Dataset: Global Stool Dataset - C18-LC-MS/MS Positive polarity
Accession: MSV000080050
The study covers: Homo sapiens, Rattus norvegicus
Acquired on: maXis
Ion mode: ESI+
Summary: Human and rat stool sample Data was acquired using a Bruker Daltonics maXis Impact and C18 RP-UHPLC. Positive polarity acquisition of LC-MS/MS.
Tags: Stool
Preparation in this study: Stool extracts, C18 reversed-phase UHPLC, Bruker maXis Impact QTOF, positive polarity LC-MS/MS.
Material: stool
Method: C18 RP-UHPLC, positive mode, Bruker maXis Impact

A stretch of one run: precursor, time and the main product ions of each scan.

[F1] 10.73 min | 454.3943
(101.084, 6)
(107.085, 11)
(114.095, 8)
(116.075, 6)
(118.053, 10)
(119.088, 5)
(128.109, 65)
(129.079, 7)
(129.111, 23)
(132.958, 7)
(134.095, 6)
(136.121, 5)
(139.101, 7)
(146.123, 18)
(156.082, 10)
(156.170, 5)
(157.103, 5)
(166.096, 6)
(174.115, 100)
(175.118, 19)
(175.151, 7)
(178.093, 6)
(220.133, 6)
(236.246, 5)
(239.191, 5)
(289.163, 6)
(314.310, 6)
(343.225, 6)
(377.272, 6)
(394.317, 8)
(396.321, 7)
(406.377, 12)
(407.370, 6)
(412.366, 6)
(440.325, 6)
(454.391, 25)

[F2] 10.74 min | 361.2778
(93.075, 9)
(94.081, 10)
(95.056, 9)
(95.086, 10)
(98.977, 11)
(107.085, 16)
(109.074, 10)
(112.124, 9)
(116.959, 9)
(121.103, 10)
(133.105, 9)
(135.124, 9)
(147.118, 9)
(149.133, 9)
(154.990, 11)
(155.088, 16)
(161.131, 13)
(171.128, 11)
(177.124, 10)
(189.075, 10)
(189.125, 10)
(190.126, 9)
(193.126, 16)
(196.129, 9)
(199.113, 9)
(203.178, 9)
(207.137, 10)
(228.901, 10)
(263.245, 10)
(271.700, 11)
(275.164, 9)
(317.233, 10)
(323.237, 9)
(356.272, 9)
(359.209, 9)
(361.276, 100)

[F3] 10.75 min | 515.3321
(91.054, 10)
(95.087, 15)
(105.070, 7)
(109.103, 9)
(110.035, 13)
(119.091, 7)
(123.084, 11)
(133.101, 13)
(134.108, 8)
(135.118, 13)
(136.019, 10)
(137.048, 10)
(145.103, 9)
(149.136, 9)
(152.059, 17)
(153.044, 100)
(154.048, 8)
(159.119, 14)
(176.058, 8)
(189.171, 8)
(197.069, 11)
(198.134, 19)
(207.141, 9)
(235.203, 7)
(285.264, 8)
(286.265, 10)
(303.272, 26)
(357.267, 14)
(371.192, 8)
(377.249, 8)
(393.211, 11)
(411.257, 14)
(453.346, 9)
(454.301, 8)
(499.392, 10)
(515.338, 23)

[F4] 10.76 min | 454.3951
(81.874, 6)
(92.058, 6)
(95.053, 6)
(97.064, 6)
(111.089, 5)
(118.050, 22)
(121.070, 5)
(128.109, 61)
(129.113, 7)
(137.102, 5)
(146.122, 19)
(150.129, 5)
(160.103, 15)
(162.115, 5)
(174.080, 6)
(174.116, 100)
(175.120, 15)
(175.788, 6)
(176.122, 13)
(180.067, 9)
(202.111, 7)
(207.024, 6)
(228.147, 6)
(282.794, 6)
(290.914, 5)
(305.296, 9)
(382.324, 5)
(393.264, 7)
(394.320, 11)
(395.318, 19)
(398.326, 6)
(412.362, 7)
(412.398, 5)
(420.322, 5)
(421.843, 5)
(454.395, 16)

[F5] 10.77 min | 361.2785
(55.065, 4)
(92.063, 4)
(93.070, 3)
(95.088, 3)
(98.977, 5)
(102.967, 3)
(105.076, 3)
(107.086, 6)
(117.071, 5)
(121.103, 3)
(129.074, 4)
(131.081, 3)
(133.100, 3)
(135.126, 3)
(136.118, 3)
(137.132, 3)
(147.121, 3)
(149.078, 3)
(152.034, 3)
(159.120, 3)
(166.092, 4)
(168.119, 3)
(169.124, 3)
(177.122, 4)
(187.180, 3)
(189.123, 12)
(190.126, 3)
(195.133, 4)
(198.130, 4)
(205.850, 3)
(209.137, 3)
(219.225, 3)
(269.173, 3)
(273.131, 4)
(295.123, 4)
(361.277, 100)

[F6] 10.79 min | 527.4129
(98.976, 7)
(99.081, 5)
(107.088, 5)
(109.102, 5)
(109.914, 4)
(116.987, 6)
(121.103, 5)
(128.107, 4)
(149.098, 6)
(167.060, 7)
(168.122, 6)
(174.095, 4)
(177.123, 10)
(189.094, 5)
(189.124, 54)
(190.128, 7)
(198.130, 100)
(199.132, 6)
(200.122, 4)
(207.135, 10)
(208.136, 4)
(230.087, 6)
(247.112, 7)
(317.224, 4)
(321.289, 5)
(335.233, 6)
(358.267, 61)
(358.768, 39)
(358.855, 5)
(359.270, 8)
(360.264, 5)
(377.243, 11)
(378.244, 4)
(378.782, 4)
(524.381, 4)
(525.347, 7)

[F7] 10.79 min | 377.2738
(61.037, 5)
(91.059, 5)
(100.039, 5)
(110.075, 6)
(110.104, 5)
(114.064, 6)
(117.076, 5)
(118.980, 5)
(122.061, 9)
(125.079, 5)
(132.068, 6)
(149.134, 5)
(160.114, 5)
(162.138, 5)
(168.117, 5)
(183.048, 5)
(189.130, 5)
(198.130, 13)
(204.087, 6)
(209.057, 5)
(213.251, 5)
(223.068, 5)
(229.197, 6)
(255.088, 5)
(269.075, 5)
(271.258, 5)
(275.230, 5)
(317.248, 9)
(318.296, 5)
(328.266, 7)
(358.274, 5)
(358.314, 6)
(360.340, 5)
(361.331, 6)
(362.308, 9)
(377.273, 100)

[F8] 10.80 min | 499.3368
(91.056, 5)
(95.086, 3)
(105.071, 4)
(107.088, 3)
(109.102, 6)
(110.037, 3)
(119.088, 6)
(121.068, 4)
(121.104, 4)
(123.083, 5)
(131.088, 4)
(133.104, 7)
(135.120, 6)
(137.049, 100)
(137.098, 4)
(138.051, 7)
(145.104, 6)
(147.119, 5)
(149.098, 3)
(149.135, 4)
(159.120, 6)
(161.135, 3)
(162.095, 3)
(163.149, 3)
(173.136, 3)
(187.152, 4)
(189.166, 3)
(197.072, 4)
(207.177, 2)
(222.117, 2)
(247.209, 2)
(285.262, 5)
(286.264, 2)
(303.272, 15)
(304.275, 3)
(499.336, 54)

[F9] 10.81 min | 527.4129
(80.911, 5)
(96.089, 8)
(98.975, 12)
(109.101, 9)
(119.086, 5)
(121.066, 5)
(124.083, 5)
(125.078, 6)
(133.089, 7)
(135.121, 8)
(156.085, 9)
(189.126, 63)
(189.209, 5)
(190.085, 5)
(197.982, 5)
(198.130, 77)
(199.129, 9)
(207.133, 18)
(229.099, 5)
(250.108, 5)
(279.232, 5)
(298.245, 5)
(311.759, 5)
(335.231, 7)
(350.287, 5)
(358.269, 100)
(358.770, 56)
(359.271, 10)
(360.264, 5)
(370.316, 6)
(377.241, 21)
(378.246, 10)
(379.236, 5)
(453.289, 7)
(467.331, 8)
(525.470, 6)

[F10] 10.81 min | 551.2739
(119.088, 3)
(121.102, 3)
(128.110, 4)
(131.086, 4)
(187.082, 3)
(273.145, 2)
(273.184, 4)
(304.309, 2)
(368.300, 3)
(395.221, 4)
(404.363, 3)
(405.383, 3)
(421.236, 3)
(423.264, 3)
(435.219, 3)
(436.236, 4)
(450.245, 4)
(451.260, 11)
(463.222, 5)
(477.240, 3)
(478.253, 2)
(479.280, 3)
(481.260, 3)
(494.238, 4)
(495.281, 15)
(495.339, 3)
(496.288, 4)
(508.254, 4)
(509.258, 3)
(523.279, 47)
(524.286, 20)
(525.287, 4)
(536.244, 7)
(537.261, 3)
(549.369, 3)
(551.274, 100)

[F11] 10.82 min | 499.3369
(91.056, 5)
(93.072, 3)
(95.087, 5)
(107.088, 8)
(109.103, 7)
(110.038, 3)
(119.037, 4)
(119.088, 9)
(121.069, 3)
(121.103, 7)
(123.084, 3)
(123.119, 3)
(131.088, 8)
(133.102, 9)
(135.084, 4)
(135.120, 8)
(136.123, 4)
(137.048, 100)
(137.097, 4)
(137.132, 3)
(138.050, 6)
(145.104, 8)
(147.120, 5)
(149.099, 5)
(149.134, 7)
(159.120, 8)
(161.135, 4)
(173.135, 6)
(189.166, 3)
(191.146, 3)
(197.070, 5)
(205.161, 4)
(219.182, 3)
(285.264, 3)
(303.274, 16)
(499.337, 37)

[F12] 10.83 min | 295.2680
(63.044, 8)
(93.071, 7)
(95.050, 27)
(95.087, 16)
(100.992, 8)
(104.037, 10)
(107.051, 7)
(108.088, 7)
(113.061, 100)
(114.064, 12)
(119.088, 8)
(121.104, 13)
(122.096, 9)
(133.104, 12)
(134.107, 8)
(135.117, 7)
(138.982, 8)
(140.116, 7)
(151.112, 7)
(151.151, 10)
(153.130, 7)
(154.140, 7)
(161.101, 9)
(161.135, 7)
(163.149, 14)
(173.138, 8)
(176.154, 7)
(178.144, 7)
(183.086, 8)
(184.776, 7)
(188.123, 7)
(219.134, 7)
(256.181, 10)
(277.255, 7)
(278.266, 9)
(295.267, 24)
